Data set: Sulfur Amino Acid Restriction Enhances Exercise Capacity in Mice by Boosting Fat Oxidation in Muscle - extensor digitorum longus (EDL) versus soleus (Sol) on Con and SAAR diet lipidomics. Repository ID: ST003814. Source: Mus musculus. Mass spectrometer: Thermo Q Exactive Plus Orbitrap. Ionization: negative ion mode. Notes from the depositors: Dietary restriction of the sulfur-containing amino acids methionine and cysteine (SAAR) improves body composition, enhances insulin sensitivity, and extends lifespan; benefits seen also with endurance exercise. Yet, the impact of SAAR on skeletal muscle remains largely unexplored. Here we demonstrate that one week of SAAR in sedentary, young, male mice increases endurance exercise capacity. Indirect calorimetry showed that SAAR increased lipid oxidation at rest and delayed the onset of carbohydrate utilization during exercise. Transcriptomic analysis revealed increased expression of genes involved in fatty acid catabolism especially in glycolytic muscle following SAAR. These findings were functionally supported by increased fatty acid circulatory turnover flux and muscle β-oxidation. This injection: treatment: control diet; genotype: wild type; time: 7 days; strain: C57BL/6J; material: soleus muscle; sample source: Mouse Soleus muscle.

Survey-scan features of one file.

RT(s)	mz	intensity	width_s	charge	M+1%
586	215.129	1.1e5	15	-	-
588	275.202	3.7e5	14	-	-
588	460.082	2.3e5	8	-	-
588	701.391	2.2e5	11	-	-
588	927.813	1.8e5	7	-	-
588	686.400	1.7e5	14	-	-
588	355.285	1.4e5	24	-	-
588	645.411	1.3e5	8	-	-
588	477.394	1.3e5	10	-	-
588	871.518	1.2e5	45	1	75
588	239.060	1.1e5	8	-	-
588	677.985	1.1e5	8	-	-
589	464.314	7.4e5	10	1	21
589	421.216	3.5e5	11	1	35
589	631.495	1.2e5	8	-	-
591	757.610	4.8e5	14	1	47
591	486.453	3.0e5	13	-	-
591	337.237	1.4e5	10	-	-
591	553.228	1.1e5	7	-	-
591	467.279	1.1e5	7	-	-
591	219.892	1.1e5	25	-	-
592	479.411	3.1e5	32	-	-
592	685.396	2.8e5	24	-	-
592	415.307	2.3e5	17	1	23
592	853.507	2.0e5	28	-	-
592	669.510	1.9e5	6	-	-
592	569.458	1.7e5	11	-	-
592	487.456	1.6e5	7	-	-
592	687.411	1.5e5	24	-	-
592	215.093	1.4e5	20	-	-
592	291.988	1.4e5	17	-	-
592	559.226	1.3e5	21	-	-
593	760.586	5.2e5	11	1	53
593	733.566	4.0e5	14	1	58
593	350.176	2.7e5	8	-	-
593	534.070	2.6e5	18	-	-
593	399.199	2.5e5	20	-	-
593	719.427	2.4e5	11	1	50
593	810.492	2.3e5	28	1	50
593	643.458	2.2e5	6	-	-
